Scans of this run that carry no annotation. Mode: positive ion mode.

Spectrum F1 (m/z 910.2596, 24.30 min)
<pre>
1) 149.0454 : 7792
2) 221.0852 : 7548
3) 225.0438 : 5932
4) 239.0957 : 5336
5) 299.0630 : 5068
6) 301.0606 : 4487
7) 343.0176 : 4968
8) 355.0714 : 7240
9) 356.0721 : 6908
10) 357.0692 : 9999
11) 359.0276 : 6796
12) 360.0304 : 5229
13) 361.0274 : 9457
14) 431.0891 : 4099
</pre>

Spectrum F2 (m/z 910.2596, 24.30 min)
<pre>
1) 281.0496 : 1338
2) 341.0340 : 2152
3) 342.0134 : 1820
4) 343.0455 : 3562
5) 355.0828 : 3506
6) 356.1001 : 2988
7) 357.0717 : 5551
8) 358.1030 : 2409
9) 359.1329 : 1406
10) 429.1481 : 4914
11) 430.0994 : 6445
12) 431.1009 : 9999
13) 432.0750 : 5131
14) 433.0900 : 4672
</pre>

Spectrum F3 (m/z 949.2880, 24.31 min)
<pre>
1) 737.6382 : 1075
2) 761.5983 : 1005
3) 814.0351 : 1169
4) 861.9443 : 1230
5) 867.7587 : 807
6) 871.7527 : 1285
7) 872.6027 : 1054
8) 887.9849 : 1048
9) 895.5798 : 1070
10) 899.6053 : 1283
11) 912.8414 : 3811
12) 913.9352 : 3337
13) 930.9444 : 9999
14) 931.9667 : 5981
</pre>

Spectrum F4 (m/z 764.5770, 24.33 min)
<pre>
1) 495.4572 : 780
2) 621.6710 : 896
3) 622.6819 : 835
4) 623.7299 : 2589
5) 644.7459 : 843
6) 665.6575 : 1026
7) 666.6978 : 877
8) 703.6143 : 888
9) 704.5840 : 1586
10) 728.7379 : 1178
11) 729.6147 : 1717
12) 745.8510 : 5675
13) 746.7014 : 9999
14) 747.6533 : 3334
</pre>

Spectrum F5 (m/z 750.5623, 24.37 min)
<pre>
1) 184.1016 : 653
2) 364.2317 : 909
3) 583.5425 : 847
4) 663.5224 : 1405
5) 675.8561 : 943
6) 689.6917 : 911
7) 690.5384 : 1599
8) 692.5021 : 917
9) 713.5873 : 945
10) 714.8057 : 2211
11) 715.6691 : 1197
12) 731.6197 : 7155
13) 732.6320 : 9999
14) 733.6133 : 4373
</pre>

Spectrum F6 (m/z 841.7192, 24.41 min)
<pre>
1) 184.0110 : 9999
2) 822.8569 : 752
3) 823.7418 : 3017
</pre>

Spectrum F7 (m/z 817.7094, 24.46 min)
<pre>
1) 184.0300 : 9999
2) 185.0740 : 2966
3) 186.1534 : 859
4) 799.5847 : 3508
</pre>

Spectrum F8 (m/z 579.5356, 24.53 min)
<pre>
1) 95.0858 : 2126
2) 97.1015 : 1215
3) 109.1015 : 1686
4) 111.1171 : 718
5) 123.1173 : 1131
6) 125.1329 : 351
7) 137.1329 : 547
8) 151.1490 : 318
9) 165.1647 : 183
10) 179.1800 : 142
11) 239.2379 : 746
12) 267.2693 : 434
13) 560.5312 : 146
14) 579.5414 : 9999
</pre>

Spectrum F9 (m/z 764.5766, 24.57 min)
<pre>
1) 597.6094 : 591
2) 687.8584 : 685
3) 698.5294 : 710
4) 703.7270 : 572
5) 704.6086 : 1460
6) 706.6517 : 601
7) 718.6251 : 1001
8) 719.8666 : 674
9) 727.8542 : 806
10) 728.7729 : 1565
11) 729.7573 : 1312
12) 745.6539 : 4628
13) 746.6799 : 9999
14) 747.6246 : 2715
</pre>

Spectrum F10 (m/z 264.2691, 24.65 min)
<pre>
1) 82.1124 : 6459
2) 96.1153 : 2406
3) 109.1339 : 2379
4) 123.1461 : 2964
5) 135.0617 : 7856
6) 149.1264 : 3889
7) 204.1898 : 1808
8) 206.1708 : 1797
9) 208.1186 : 1970
10) 218.1368 : 2217
11) 221.2557 : 1529
12) 228.1800 : 1670
13) 246.1599 : 5424
14) 247.2737 : 9999
</pre>

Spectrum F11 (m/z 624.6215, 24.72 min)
<pre>
1) 337.2928 : 951
2) 338.3436 : 1063
3) 340.3632 : 479
4) 457.5437 : 664
5) 458.4214 : 825
6) 512.3426 : 1163
7) 564.5716 : 542
8) 566.6730 : 583
9) 567.8644 : 3325
10) 568.4829 : 5537
11) 588.5358 : 1154
12) 589.3839 : 873
13) 606.5066 : 9999
14) 607.6357 : 1177
</pre>

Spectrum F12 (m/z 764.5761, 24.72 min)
<pre>
1) 618.5632 : 774
2) 623.7175 : 907
3) 698.5530 : 907
4) 701.6124 : 701
5) 703.8115 : 866
6) 704.7903 : 1228
7) 706.7283 : 716
8) 718.8793 : 977
9) 728.6486 : 1721
10) 729.6010 : 1914
11) 732.6915 : 732
12) 745.9544 : 6955
13) 746.7471 : 9999
14) 747.7279 : 3189
</pre>

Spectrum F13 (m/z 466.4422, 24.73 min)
<pre>
1) 465.3461 : 140
2) 465.4303 : 2683
3) 466.3566 : 696
4) 466.4420 : 9999
5) 466.5566 : 73
</pre>

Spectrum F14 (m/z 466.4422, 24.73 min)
<pre>
1) 137.1118 : 346
2) 151.1693 : 328
3) 336.2857 : 574
4) 381.6577 : 358
5) 404.4540 : 332
6) 406.3607 : 815
7) 408.3470 : 434
8) 420.4330 : 370
9) 430.3370 : 1241
10) 431.4252 : 489
11) 447.4569 : 2134
12) 448.4044 : 9999
13) 449.3772 : 1214
</pre>

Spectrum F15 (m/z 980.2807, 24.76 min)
<pre>
1) 149.0458 : 7055
2) 167.0565 : 1954
3) 221.0857 : 7153
4) 225.0443 : 5663
5) 239.0964 : 4897
6) 281.0528 : 5839
7) 285.0114 : 3042
8) 299.0635 : 9999
9) 341.0199 : 5419
10) 344.9785 : 1704
11) 355.0722 : 8974
12) 359.0306 : 9267
13) 415.0392 : 4541
14) 429.0914 : 2522
</pre>

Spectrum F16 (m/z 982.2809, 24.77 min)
<pre>
1) 149.0455 : 9228
2) 221.0853 : 8222
3) 225.0438 : 7094
4) 239.0959 : 5742
5) 281.0525 : 5844
6) 299.0630 : 9999
7) 300.0634 : 3767
8) 341.0193 : 4543
9) 355.0716 : 8598
10) 356.0726 : 3762
11) 357.0695 : 3774
12) 359.0300 : 9208
13) 360.0306 : 4021
14) 361.0279 : 4126
</pre>

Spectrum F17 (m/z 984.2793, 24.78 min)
<pre>
1) 149.0455 : 9999
2) 221.0854 : 7177
3) 225.0437 : 7065
4) 239.0960 : 5273
5) 281.0523 : 4868
6) 283.0500 : 4235
7) 299.0627 : 7572
8) 300.0628 : 4807
9) 301.0604 : 6967
10) 355.0714 : 6254
11) 357.0693 : 5746
12) 359.0303 : 5800
13) 360.0296 : 4130
14) 361.0274 : 7577
</pre>

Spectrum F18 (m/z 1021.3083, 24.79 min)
<pre>
1) 657.8131 : 442
2) 853.9376 : 628
3) 908.0015 : 513
4) 922.9660 : 490
5) 960.9575 : 734
6) 961.9843 : 448
7) 967.9637 : 791
8) 974.8602 : 433
9) 975.9012 : 443
10) 984.4399 : 579
11) 985.2037 : 763
12) 985.8349 : 1051
13) 1002.8247 : 9999
14) 1003.8570 : 6640
</pre>

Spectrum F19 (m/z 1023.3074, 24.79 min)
<pre>
1) 247.0811 : 846
2) 543.5070 : 815
3) 696.6787 : 928
4) 721.5799 : 902
5) 830.5159 : 859
6) 929.8692 : 1412
7) 934.8451 : 999
8) 944.5579 : 832
9) 964.1043 : 843
10) 986.8461 : 2745
11) 990.6415 : 830
12) 991.4486 : 1203
13) 1005.1077 : 9999
14) 1005.9868 : 5962
</pre>

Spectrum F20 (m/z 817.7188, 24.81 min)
<pre>
1) 183.9994 : 9999
2) 676.6481 : 525
3) 757.8180 : 585
4) 771.6196 : 417
5) 781.8377 : 514
6) 799.0563 : 1312
7) 799.7718 : 3535
8) 800.6424 : 335
9) 817.7155 : 1485
</pre>

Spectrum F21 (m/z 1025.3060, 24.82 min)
<pre>
1) 184.0743 : 9999
2) 233.2369 : 301
3) 248.0687 : 319
4) 339.9083 : 324
5) 493.3620 : 328
6) 547.5091 : 310
7) 681.7189 : 330
8) 764.9499 : 358
9) 827.2870 : 511
10) 1006.9739 : 1235
</pre>

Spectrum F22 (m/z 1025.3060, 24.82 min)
<pre>
1) 504.9094 : 530
2) 856.1842 : 615
3) 937.0476 : 1410
4) 937.9409 : 527
5) 951.0270 : 538
6) 963.9731 : 1091
7) 964.8949 : 1598
8) 965.8487 : 1504
9) 968.0675 : 746
10) 979.1413 : 704
11) 988.6802 : 1313
12) 989.7386 : 1231
13) 1006.8969 : 9999
14) 1007.9765 : 6924
</pre>

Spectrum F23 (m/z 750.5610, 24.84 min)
<pre>
1) 364.1764 : 743
2) 583.5468 : 738
3) 609.5052 : 796
4) 617.6304 : 1004
5) 662.6072 : 936
6) 663.5652 : 1515
7) 687.6031 : 1066
8) 689.7503 : 1031
9) 690.5965 : 1798
10) 714.7256 : 1446
11) 715.6221 : 1154
12) 731.7072 : 8111
13) 732.6596 : 9999
14) 733.6446 : 4163
</pre>

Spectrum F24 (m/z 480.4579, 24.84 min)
<pre>
1) 479.3500 : 165
2) 479.4471 : 3310
3) 480.3710 : 752
4) 480.4588 : 9999
5) 480.5814 : 52
</pre>

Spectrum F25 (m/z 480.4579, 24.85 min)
<pre>
1) 109.1298 : 700
2) 122.9852 : 642
3) 125.1166 : 621
4) 137.1297 : 659
5) 139.0969 : 802
6) 151.1356 : 1044
7) 420.3860 : 1504
8) 422.3232 : 744
9) 425.2352 : 648
10) 438.4030 : 621
11) 444.4570 : 1644
12) 461.4835 : 3243
13) 462.4094 : 9999
14) 463.2783 : 2501
</pre>

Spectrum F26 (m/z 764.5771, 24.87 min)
<pre>
1) 184.1161 : 422
2) 532.4734 : 443
3) 597.4575 : 542
4) 623.6985 : 579
5) 671.5902 : 407
6) 703.8033 : 846
7) 704.7475 : 1298
8) 705.7156 : 402
9) 718.7127 : 395
10) 728.5186 : 1211
11) 729.7004 : 1732
12) 745.5887 : 3492
13) 746.6023 : 9999
14) 747.6428 : 3578
</pre>

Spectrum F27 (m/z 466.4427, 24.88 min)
<pre>
1) 465.3467 : 133
2) 465.4305 : 2573
3) 466.3576 : 652
4) 466.4423 : 9999
</pre>

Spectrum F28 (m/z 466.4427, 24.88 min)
<pre>
1) 123.1256 : 489
2) 335.3297 : 360
3) 336.3204 : 345
4) 378.1633 : 516
5) 392.3679 : 345
6) 406.3731 : 992
7) 408.3710 : 499
8) 420.3616 : 438
9) 422.3641 : 367
10) 430.4111 : 908
11) 431.2290 : 464
12) 447.6517 : 2175
13) 448.4308 : 9999
14) 449.3203 : 1177
</pre>

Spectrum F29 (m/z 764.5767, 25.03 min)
<pre>
1) 623.6726 : 1780
2) 698.5542 : 459
3) 701.7737 : 536
4) 702.6390 : 454
5) 703.7706 : 656
6) 704.7022 : 1284
7) 706.7388 : 768
8) 718.7228 : 556
9) 728.5311 : 1312
10) 729.5823 : 1454
11) 745.0675 : 496
12) 745.7964 : 5224
13) 746.7037 : 9999
14) 747.8090 : 2581
</pre>

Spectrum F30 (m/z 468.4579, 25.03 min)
<pre>
1) 467.3599 : 270
2) 467.4461 : 3564
3) 468.3702 : 1166
4) 468.4576 : 9999
</pre>

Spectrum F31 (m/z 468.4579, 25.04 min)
<pre>
1) 343.2982 : 463
2) 390.4129 : 490
3) 408.3089 : 1336
4) 409.2805 : 557
5) 410.3699 : 592
6) 422.4116 : 1008
7) 423.3574 : 470
8) 426.4826 : 825
9) 432.4164 : 2350
10) 433.4157 : 1085
11) 448.6633 : 913
12) 450.3588 : 9999
13) 451.3293 : 5970
14) 452.1381 : 478
</pre>

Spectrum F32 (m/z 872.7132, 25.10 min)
<pre>
1) 183.9952 : 9999
2) 811.9540 : 337
3) 812.8598 : 750
4) 825.6983 : 372
5) 836.8202 : 648
6) 853.8362 : 2817
7) 854.8373 : 4785
8) 855.8464 : 478
</pre>

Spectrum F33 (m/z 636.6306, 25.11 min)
<pre>
1) 97.1015 : 767
2) 102.1285 : 754
3) 109.1020 : 755
4) 123.1177 : 796
5) 143.9385 : 512
6) 169.8006 : 505
7) 192.0631 : 562
8) 264.2706 : 1531
9) 338.1667 : 715
10) 383.0711 : 515
11) 470.3824 : 514
12) 586.5400 : 538
13) 598.8679 : 515
14) 636.6264 : 9999
</pre>

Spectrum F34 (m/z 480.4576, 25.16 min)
<pre>
1) 109.1016 : 53
2) 480.4576 : 9999
</pre>

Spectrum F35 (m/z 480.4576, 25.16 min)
<pre>
1) 109.1470 : 450
2) 123.1314 : 733
3) 125.1674 : 651
4) 137.1357 : 563
5) 151.1774 : 842
6) 392.4128 : 706
7) 409.3987 : 424
8) 420.5159 : 827
9) 434.3922 : 513
10) 444.3778 : 1192
11) 445.4041 : 899
12) 461.4111 : 3779
13) 462.4107 : 9999
14) 463.4485 : 2200
</pre>

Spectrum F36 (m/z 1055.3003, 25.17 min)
<pre>
1) 266.9796 : 2108
2) 281.1202 : 5322
3) 282.0208 : 1555
4) 340.9924 : 2081
5) 355.0413 : 9999
6) 356.0729 : 4445
7) 357.0725 : 4616
8) 429.0931 : 3747
9) 430.1070 : 1993
10) 431.0835 : 2442
11) 503.0207 : 2590
12) 504.1438 : 2007
13) 505.1628 : 2385
14) 1037.9561 : 2301
</pre>

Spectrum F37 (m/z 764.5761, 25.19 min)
<pre>
1) 378.4405 : 624
2) 597.4674 : 768
3) 622.8218 : 1234
4) 623.6530 : 4290
5) 686.7514 : 720
6) 704.5745 : 1645
7) 706.6075 : 648
8) 718.5632 : 762
9) 728.4882 : 1693
10) 729.6661 : 1859
11) 732.5239 : 1312
12) 745.7126 : 5351
13) 746.6688 : 9999
14) 747.6671 : 3669
</pre>

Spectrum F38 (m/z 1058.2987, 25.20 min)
<pre>
1) 281.0213 : 3459
2) 282.0068 : 2383
3) 283.0206 : 2590
4) 343.0775 : 1925
5) 355.0454 : 8158
6) 356.0581 : 6786
7) 357.0417 : 9999
8) 358.0303 : 2788
9) 359.0808 : 2070
10) 429.0540 : 3327
11) 430.0885 : 2044
12) 431.0596 : 5014
13) 432.0099 : 2138
14) 505.1093 : 3474
</pre>

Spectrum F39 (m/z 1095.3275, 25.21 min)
<pre>
1) 410.2107 : 550
2) 518.3247 : 565
3) 520.3528 : 669
4) 536.7262 : 738
5) 711.9228 : 549
6) 946.9425 : 826
7) 1008.0242 : 1382
8) 1036.0914 : 897
9) 1050.8591 : 1682
10) 1052.0948 : 1212
11) 1059.9526 : 1494
12) 1078.0704 : 9999
13) 1079.2018 : 3257
14) 1087.1818 : 640
</pre>

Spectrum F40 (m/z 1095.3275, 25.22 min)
<pre>
1) 160.8625 : 2919
2) 197.8752 : 3052
3) 211.8464 : 3099
4) 389.3525 : 2935
5) 466.2800 : 3119
6) 505.9528 : 3149
7) 551.9592 : 3392
8) 560.8593 : 3029
9) 682.7731 : 3386
10) 818.6600 : 3442
11) 826.7580 : 3367
12) 965.0021 : 3658
13) 1071.4390 : 3051
14) 1077.0010 : 9999
</pre>

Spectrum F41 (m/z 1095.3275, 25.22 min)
<pre>
1) 938.9351 : 354
2) 995.4428 : 305
3) 1007.1898 : 978
4) 1017.1902 : 403
5) 1032.9824 : 416
6) 1035.0302 : 531
7) 1049.0768 : 495
8) 1051.0474 : 378
9) 1058.5725 : 310
10) 1060.0914 : 809
11) 1074.9520 : 403
12) 1077.0767 : 9999
13) 1077.9507 : 1538
</pre>

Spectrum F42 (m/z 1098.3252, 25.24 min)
<pre>
1) 478.7482 : 923
2) 770.7483 : 827
3) 891.7435 : 997
4) 897.1568 : 832
5) 912.7830 : 742
6) 942.9127 : 1000
7) 1009.9965 : 1673
8) 1036.1799 : 1730
9) 1038.0698 : 1372
10) 1049.1826 : 1133
11) 1056.7906 : 648
12) 1070.2473 : 1239
13) 1080.0618 : 9999
14) 1081.0994 : 2468
</pre>

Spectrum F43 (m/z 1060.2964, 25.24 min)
<pre>
1) 149.0452 : 8969
2) 151.0430 : 5511
3) 223.0834 : 6223
4) 226.0432 : 5688
5) 283.0521 : 4231
6) 299.0627 : 6368
7) 300.0626 : 4899
8) 301.0587 : 5543
9) 302.0607 : 5374
10) 355.0682 : 6147
11) 356.0711 : 4891
12) 357.0707 : 9999
13) 359.0325 : 5112
14) 361.0261 : 6416
</pre>

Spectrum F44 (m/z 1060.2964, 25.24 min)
<pre>
1) 280.9993 : 2795
2) 283.0158 : 4150
3) 342.9963 : 3257
4) 355.1106 : 7641
5) 356.0374 : 6606
6) 357.0465 : 9999
7) 358.1308 : 5854
8) 359.0505 : 2956
9) 431.1743 : 3984
10) 433.1624 : 2871
11) 505.1136 : 3957
12) 506.1821 : 2512
13) 507.0176 : 3208
14) 1041.9497 : 5410
</pre>

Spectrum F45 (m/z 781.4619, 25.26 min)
<pre>
1) 340.0188 : 1736
2) 389.3830 : 4043
3) 406.8018 : 1382
4) 407.4912 : 8129
5) 614.6902 : 527
6) 682.6274 : 519
7) 715.6220 : 548
8) 721.8396 : 577
9) 723.7701 : 992
10) 739.7783 : 581
11) 754.0082 : 805
12) 762.8374 : 4491
13) 763.7762 : 9999
14) 764.6196 : 1405
</pre>

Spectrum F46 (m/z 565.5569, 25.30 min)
<pre>
1) 127.1690 : 751
2) 155.1489 : 654
3) 169.0883 : 1133
4) 239.2434 : 845
5) 291.2274 : 1516
6) 297.3698 : 1158
7) 309.2188 : 2336
8) 501.5667 : 566
9) 505.5011 : 1219
10) 519.5203 : 971
11) 529.5767 : 1625
12) 546.6910 : 2499
13) 547.5250 : 9999
14) 548.4749 : 1069
</pre>

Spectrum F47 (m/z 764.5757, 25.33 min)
<pre>
1) 536.6234 : 533
2) 561.4635 : 525
3) 597.5912 : 721
4) 623.5450 : 651
5) 665.5123 : 559
6) 703.7928 : 527
7) 704.6789 : 1716
8) 706.6288 : 544
9) 728.0455 : 619
10) 728.8405 : 1098
11) 729.6954 : 1573
12) 745.7295 : 3720
13) 746.5922 : 9999
14) 747.5580 : 3280
</pre>

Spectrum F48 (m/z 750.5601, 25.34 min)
<pre>
1) 583.6332 : 697
2) 662.6774 : 1051
3) 663.6115 : 1634
4) 684.6021 : 839
5) 687.4662 : 1177
6) 689.7990 : 1015
7) 690.6292 : 1592
8) 704.5743 : 690
9) 713.7576 : 779
10) 714.6600 : 2000
11) 715.6903 : 1265
12) 731.6207 : 6374
13) 732.6649 : 9999
14) 733.6296 : 3799
</pre>

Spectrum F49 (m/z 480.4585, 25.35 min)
<pre>
1) 123.1171 : 54
2) 480.4577 : 9999
</pre>

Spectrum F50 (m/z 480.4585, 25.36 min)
<pre>
1) 109.0828 : 744
2) 123.1158 : 682
3) 137.1097 : 554
4) 151.1096 : 702
5) 193.2136 : 562
6) 418.4478 : 531
7) 420.4247 : 1411
8) 423.3351 : 696
9) 443.4034 : 447
10) 444.4105 : 1696
11) 445.3829 : 516
12) 461.3915 : 2770
13) 462.3682 : 9999
14) 463.2932 : 2334
</pre>

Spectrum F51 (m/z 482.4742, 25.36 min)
<pre>
1) 481.3735 : 267
2) 481.4617 : 3938
3) 482.3837 : 1142
4) 482.4731 : 9999
</pre>

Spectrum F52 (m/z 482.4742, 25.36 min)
<pre>
1) 123.0293 : 944
2) 283.1100 : 656
3) 352.1967 : 906
4) 364.0971 : 543
5) 422.3761 : 1837
6) 424.3043 : 668
7) 426.2961 : 537
8) 436.4666 : 1149
9) 446.3553 : 1391
10) 447.3376 : 852
11) 448.3875 : 947
12) 463.3600 : 2609
13) 464.3541 : 9999
14) 465.4002 : 4403
</pre>

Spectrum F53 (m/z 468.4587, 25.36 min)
<pre>
1) 467.3603 : 295
2) 467.4466 : 3217
3) 468.3709 : 1238
4) 468.4583 : 9999
</pre>

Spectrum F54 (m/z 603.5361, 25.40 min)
<pre>
1) 95.0858 : 2439
2) 97.1015 : 1582
3) 107.0859 : 496
4) 109.1016 : 1755
5) 111.1172 : 939
6) 121.1017 : 1551
7) 123.1173 : 799
8) 135.1174 : 1578
9) 149.1330 : 875
10) 151.1487 : 426
11) 163.1488 : 417
12) 247.2431 : 945
13) 265.2537 : 2282
14) 603.5450 : 9999
</pre>

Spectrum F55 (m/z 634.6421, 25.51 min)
<pre>
1) 264.3017 : 3769
2) 265.2892 : 5468
3) 266.2935 : 2607
4) 282.3348 : 449
5) 283.2694 : 505
6) 284.3033 : 374
7) 368.4343 : 375
8) 369.4237 : 458
9) 604.6733 : 1465
10) 614.6887 : 306
11) 615.8521 : 1611
12) 616.7007 : 9999
</pre>

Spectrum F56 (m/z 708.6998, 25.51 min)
<pre>
1) 541.4637 : 544
2) 602.6946 : 373
3) 616.5119 : 352
4) 632.6132 : 679
5) 648.6177 : 1338
6) 650.5396 : 1016
7) 652.5806 : 774
8) 662.6397 : 2033
9) 663.4855 : 8310
10) 664.5144 : 489
11) 672.6057 : 846
12) 673.6370 : 1302
13) 690.5189 : 9999
14) 691.6985 : 3462
</pre>

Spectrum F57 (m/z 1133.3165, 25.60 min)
<pre>
1) 326.1492 : 2696
2) 342.0897 : 4336
3) 355.2181 : 5010
4) 356.1128 : 3694
5) 357.0691 : 7571
6) 358.0320 : 3594
7) 369.1999 : 2921
8) 429.3480 : 6612
9) 430.1539 : 8805
10) 431.1475 : 8397
11) 432.1283 : 9999
12) 1098.7050 : 3523
13) 1114.9340 : 3158
14) 1116.2216 : 2887
</pre>

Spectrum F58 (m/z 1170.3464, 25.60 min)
<pre>
1) 407.0020 : 1126
2) 448.6559 : 944
3) 502.0895 : 1024
4) 528.3947 : 904
5) 741.3102 : 938
6) 908.9255 : 1825
7) 942.9370 : 1531
8) 1099.0809 : 913
9) 1118.1946 : 890
10) 1134.6176 : 1434
11) 1135.7283 : 1366
12) 1143.9463 : 1005
13) 1153.0195 : 9999
14) 1153.9213 : 5117
</pre>

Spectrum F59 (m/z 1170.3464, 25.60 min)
<pre>
1) 534.3234 : 3742
2) 535.3192 : 2177
3) 804.9261 : 2396
4) 868.9753 : 2002
5) 969.9539 : 3868
6) 1037.8781 : 3199
7) 1067.0759 : 3039
8) 1088.7408 : 2598
9) 1093.0057 : 2296
10) 1111.9778 : 2307
11) 1134.2072 : 3727
12) 1151.3750 : 3160
13) 1152.0082 : 9999
14) 1152.7806 : 5124
</pre>

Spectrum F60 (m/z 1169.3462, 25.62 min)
<pre>
1) 678.6044 : 601
2) 920.7025 : 590
3) 926.8610 : 712
4) 996.4110 : 981
5) 1045.7638 : 578
6) 1066.9537 : 923
7) 1092.9180 : 544
8) 1107.3422 : 732
9) 1109.0691 : 1979
10) 1133.0823 : 1804
11) 1135.1661 : 560
12) 1137.2972 : 567
13) 1151.0763 : 9999
14) 1152.1342 : 2641
</pre>

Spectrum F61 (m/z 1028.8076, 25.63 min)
<pre>
1) 504.4015 : 708
2) 764.6528 : 2483
3) 929.7995 : 455
4) 950.9913 : 501
5) 967.2397 : 894
6) 968.1456 : 575
7) 968.9244 : 1827
8) 992.2206 : 477
9) 993.0494 : 790
10) 994.0830 : 771
11) 998.8268 : 551
12) 1009.9950 : 6596
13) 1010.9228 : 9999
14) 1011.7375 : 1463
</pre>

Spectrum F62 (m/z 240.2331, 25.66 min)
<pre>
1) 136.1183 : 2700
2) 141.1664 : 2165
3) 150.1527 : 2685
4) 152.1302 : 2185
5) 154.1865 : 5029
6) 155.1335 : 3557
7) 164.0870 : 2995
8) 166.2036 : 2127
9) 168.1166 : 3842
10) 183.1697 : 2036
11) 194.2108 : 4067
12) 208.1997 : 3283
13) 222.1582 : 9999
14) 223.1742 : 8070
</pre>

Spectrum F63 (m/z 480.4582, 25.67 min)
<pre>
1) 123.1539 : 496
2) 151.1422 : 577
3) 165.1371 : 722
4) 380.2903 : 420
5) 420.4395 : 1575
6) 421.3884 : 675
7) 422.4412 : 701
8) 433.5132 : 537
9) 434.4669 : 596
10) 436.5136 : 604
11) 444.4058 : 1530
12) 461.4573 : 1908
13) 462.4044 : 9999
14) 463.4274 : 1982
</pre>

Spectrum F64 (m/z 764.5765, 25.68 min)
<pre>
1) 597.5079 : 1437
2) 632.5531 : 910
3) 701.6755 : 860
4) 703.7607 : 826
5) 704.6096 : 2273
6) 710.3630 : 792
7) 722.8214 : 833
8) 728.5058 : 1912
9) 729.6539 : 2450
10) 734.1782 : 1038
11) 745.1345 : 858
12) 745.9492 : 4859
13) 746.6962 : 9999
14) 747.6238 : 3898
</pre>

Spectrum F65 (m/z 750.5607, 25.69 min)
<pre>
1) 582.5696 : 613
2) 583.5560 : 940
3) 619.3931 : 626
4) 663.5411 : 1401
5) 687.4976 : 847
6) 689.4675 : 1096
7) 690.5824 : 1085
8) 697.6194 : 640
9) 713.9445 : 912
10) 714.7640 : 957
11) 715.7412 : 1414
12) 731.7946 : 6833
13) 732.6968 : 9999
14) 733.6782 : 3335
</pre>

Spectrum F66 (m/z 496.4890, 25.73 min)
<pre>
1) 384.1460 : 118
2) 439.2056 : 72
3) 440.2087 : 412
4) 496.4891 : 9999
</pre>

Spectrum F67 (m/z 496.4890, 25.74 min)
<pre>
1) 384.1878 : 417
2) 436.4032 : 873
3) 439.2243 : 2372
4) 440.2173 : 9999
5) 460.3966 : 730
6) 478.3170 : 5084
7) 479.3887 : 1626
</pre>

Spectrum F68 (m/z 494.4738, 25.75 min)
<pre>
1) 493.3697 : 153
2) 493.4617 : 2868
3) 494.3821 : 558
4) 494.4734 : 9999
</pre>

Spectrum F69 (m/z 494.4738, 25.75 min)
<pre>
1) 123.1267 : 382
2) 383.1566 : 911
3) 433.3788 : 493
4) 434.3363 : 924
5) 436.4427 : 496
6) 437.2849 : 368
7) 439.1682 : 9999
8) 451.4464 : 386
9) 457.4281 : 462
10) 458.4332 : 802
11) 459.3790 : 408
12) 475.4342 : 3273
13) 476.3889 : 7170
14) 477.3972 : 1471
</pre>

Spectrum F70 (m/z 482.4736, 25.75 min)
<pre>
1) 481.3659 : 254
2) 481.4619 : 3464
3) 482.3095 : 69
4) 482.3836 : 1046
5) 482.4734 : 9999
6) 482.5768 : 51
</pre>

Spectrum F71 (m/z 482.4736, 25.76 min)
<pre>
1) 352.2860 : 554
2) 408.3270 : 641
3) 422.3759 : 1273
4) 424.3619 : 624
5) 425.2820 : 452
6) 426.3633 : 494
7) 436.4250 : 1047
8) 445.4683 : 450
9) 446.4603 : 1090
10) 447.4093 : 771
11) 452.3099 : 584
12) 463.4835 : 1708
13) 464.4009 : 9999
14) 465.3669 : 3906
</pre>

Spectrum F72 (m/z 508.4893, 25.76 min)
<pre>
1) 507.3715 : 54
2) 507.4774 : 3169
3) 508.3446 : 52
4) 508.3983 : 575
5) 508.4890 : 9999
</pre>

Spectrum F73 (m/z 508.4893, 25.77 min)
<pre>
1) 434.4261 : 302
2) 446.4609 : 301
3) 448.4487 : 764
4) 450.4226 : 359
5) 462.3695 : 481
6) 464.3452 : 308
7) 466.4362 : 429
8) 472.4095 : 695
9) 474.4907 : 344
10) 490.3939 : 9999
11) 491.3674 : 1288
</pre>

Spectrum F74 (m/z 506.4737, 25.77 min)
<pre>
1) 505.4617 : 2575
2) 506.3700 : 304
3) 506.3822 : 306
4) 506.4732 : 9999
5) 506.5285 : 140
</pre>

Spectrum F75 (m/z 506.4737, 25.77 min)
<pre>
1) 254.0453 : 314
2) 432.4230 : 403
3) 446.2717 : 1221
4) 448.4346 : 665
5) 460.3802 : 617
6) 462.4185 : 319
7) 470.4080 : 1596
8) 471.3968 : 320
9) 478.5851 : 392
10) 487.6956 : 865
11) 488.4809 : 9999
12) 489.5308 : 1719
</pre>

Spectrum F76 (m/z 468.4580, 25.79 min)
<pre>
1) 467.3589 : 307
2) 467.4460 : 3327
3) 468.2742 : 57
4) 468.3697 : 1432
5) 468.4577 : 9999
</pre>

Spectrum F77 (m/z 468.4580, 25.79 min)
<pre>
1) 137.0485 : 474
2) 404.4569 : 458
3) 405.3588 : 519
4) 406.4959 : 703
5) 408.3327 : 1745
6) 410.3250 : 704
7) 422.4851 : 901
8) 432.2899 : 1320
9) 433.3739 : 1017
10) 434.4383 : 637
11) 447.5209 : 486
12) 448.7191 : 609
13) 450.3699 : 9999
14) 451.3607 : 5199
</pre>

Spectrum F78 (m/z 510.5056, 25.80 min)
<pre>
1) 509.4019 : 138
2) 509.4937 : 4370
3) 509.5509 : 60
4) 510.4115 : 1288
5) 510.5051 : 9999
6) 510.5632 : 78
7) 510.6151 : 122
</pre>

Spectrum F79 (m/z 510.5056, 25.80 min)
<pre>
1) 450.2728 : 1461
2) 464.3372 : 568
3) 468.4792 : 454
4) 474.4554 : 1487
5) 492.3923 : 9999
6) 493.5267 : 2673
7) 501.3608 : 555
</pre>

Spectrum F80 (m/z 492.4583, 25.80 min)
<pre>
1) 491.3523 : 92
2) 491.4460 : 2605
3) 492.3681 : 418
4) 492.4582 : 9999
</pre>

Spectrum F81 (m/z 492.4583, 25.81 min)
<pre>
1) 403.4073 : 507
2) 404.4139 : 419
3) 432.4506 : 1222
4) 433.3517 : 389
5) 434.4048 : 686
6) 435.4754 : 465
7) 436.3004 : 424
8) 446.4616 : 564
9) 456.4047 : 1262
10) 457.3269 : 428
11) 473.4533 : 4297
12) 474.4099 : 9999
13) 475.3910 : 2803
14) 483.2712 : 411
</pre>

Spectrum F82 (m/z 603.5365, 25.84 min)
<pre>
1) 95.0859 : 2898
2) 97.1016 : 2018
3) 107.0860 : 630
4) 109.1017 : 2103
5) 111.1174 : 1175
6) 121.1018 : 2021
7) 123.1174 : 1032
8) 135.1175 : 2044
9) 149.1332 : 1075
10) 151.1488 : 475
11) 163.1491 : 492
12) 247.2433 : 1092
13) 265.2540 : 2732
14) 603.5437 : 9999
</pre>

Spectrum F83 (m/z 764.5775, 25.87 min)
<pre>
1) 597.7522 : 1131
2) 632.5700 : 673
3) 643.4963 : 592
4) 693.7505 : 655
5) 704.7316 : 870
6) 706.7138 : 626
7) 722.6177 : 600
8) 728.5919 : 2165
9) 729.5775 : 1713
10) 730.6260 : 706
11) 745.7997 : 4659
12) 746.6782 : 9999
13) 747.6218 : 3851
14) 748.5066 : 870
</pre>

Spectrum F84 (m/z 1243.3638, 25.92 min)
<pre>
1) 908.9766 : 1201
2) 915.4576 : 944
3) 957.6906 : 975
4) 1110.7142 : 1509
5) 1111.3318 : 1038
6) 1116.0640 : 1572
7) 1156.0139 : 885
8) 1159.4290 : 2229
9) 1168.0309 : 1016
10) 1183.9578 : 959
11) 1211.9569 : 2063
12) 1225.4039 : 1583
13) 1226.0963 : 9999
14) 1228.2755 : 946
</pre>

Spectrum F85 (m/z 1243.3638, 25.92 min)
<pre>
1) 319.3352 : 705
2) 513.2706 : 580
3) 640.4557 : 642
4) 682.5228 : 946
5) 799.8444 : 573
6) 816.5321 : 624
7) 1011.5808 : 620
8) 1183.1947 : 1280
9) 1184.0027 : 718
10) 1188.8854 : 706
11) 1199.1965 : 1087
12) 1207.1637 : 2127
13) 1225.0631 : 9999
14) 1226.1799 : 3711
</pre>

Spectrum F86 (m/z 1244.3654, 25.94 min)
<pre>
1) 620.6196 : 1633
2) 671.4515 : 2230
3) 1102.0104 : 1321
4) 1113.0142 : 1440
5) 1128.6216 : 1159
6) 1158.8230 : 1163
7) 1186.1603 : 1587
8) 1187.1451 : 2649
9) 1194.2140 : 1262
10) 1203.6342 : 1432
11) 1210.1672 : 1310
12) 1211.4039 : 1389
13) 1228.1016 : 9999
14) 1229.3893 : 1374
</pre>

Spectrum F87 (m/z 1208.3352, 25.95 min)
<pre>
1) 281.0245 : 2313
2) 283.0504 : 2687
3) 341.1724 : 1936
4) 355.1416 : 2643
5) 356.0735 : 2616
6) 357.1619 : 2798
7) 358.1224 : 3987
8) 430.0983 : 2227
9) 431.0976 : 4080
10) 432.1503 : 2386
11) 505.1406 : 2110
12) 506.1560 : 2265
13) 1190.0468 : 9999
14) 1190.8068 : 2969
</pre>

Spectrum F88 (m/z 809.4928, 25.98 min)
<pre>
1) 340.0217 : 2011
2) 353.2564 : 529
3) 417.4252 : 6342
4) 434.7711 : 2435
5) 435.5186 : 8791
6) 489.3239 : 516
7) 647.6481 : 565
8) 655.5291 : 677
9) 749.6497 : 966
10) 751.7267 : 555
11) 779.3591 : 509
12) 790.9301 : 6166
13) 791.7448 : 9999
14) 792.5558 : 1391
</pre>

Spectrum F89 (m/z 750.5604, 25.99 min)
<pre>
1) 390.4269 : 563
2) 461.5535 : 534
3) 662.7539 : 645
4) 663.6284 : 1011
5) 687.8065 : 744
6) 689.6561 : 776
7) 690.6588 : 1211
8) 692.6026 : 724
9) 714.6670 : 1053
10) 715.6577 : 1076
11) 721.7906 : 525
12) 731.7303 : 5451
13) 732.6859 : 9999
14) 733.7737 : 3349
</pre>

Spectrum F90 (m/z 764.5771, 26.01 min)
<pre>
1) 508.3929 : 932
2) 564.6519 : 1041
3) 597.6386 : 1191
4) 646.6133 : 1085
5) 663.6619 : 1025
6) 701.7857 : 1133
7) 704.6265 : 1390
8) 705.5684 : 1037
9) 706.6320 : 1491
10) 728.7438 : 1822
11) 729.7817 : 1777
12) 745.8661 : 4801
13) 746.6713 : 9999
14) 747.6336 : 4350
</pre>

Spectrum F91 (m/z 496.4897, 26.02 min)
<pre>
1) 384.1455 : 120
2) 439.2052 : 66
3) 440.2086 : 421
4) 496.4891 : 9999
</pre>

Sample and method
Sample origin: Homo sapiens
Mass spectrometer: LTQ Orbitrap Velos
Treatment: SARS-CoV-2 infection (USA-WA1/2020)
Strain: HEK293T-ACE2
Material: cells
Time: 24 h
Study: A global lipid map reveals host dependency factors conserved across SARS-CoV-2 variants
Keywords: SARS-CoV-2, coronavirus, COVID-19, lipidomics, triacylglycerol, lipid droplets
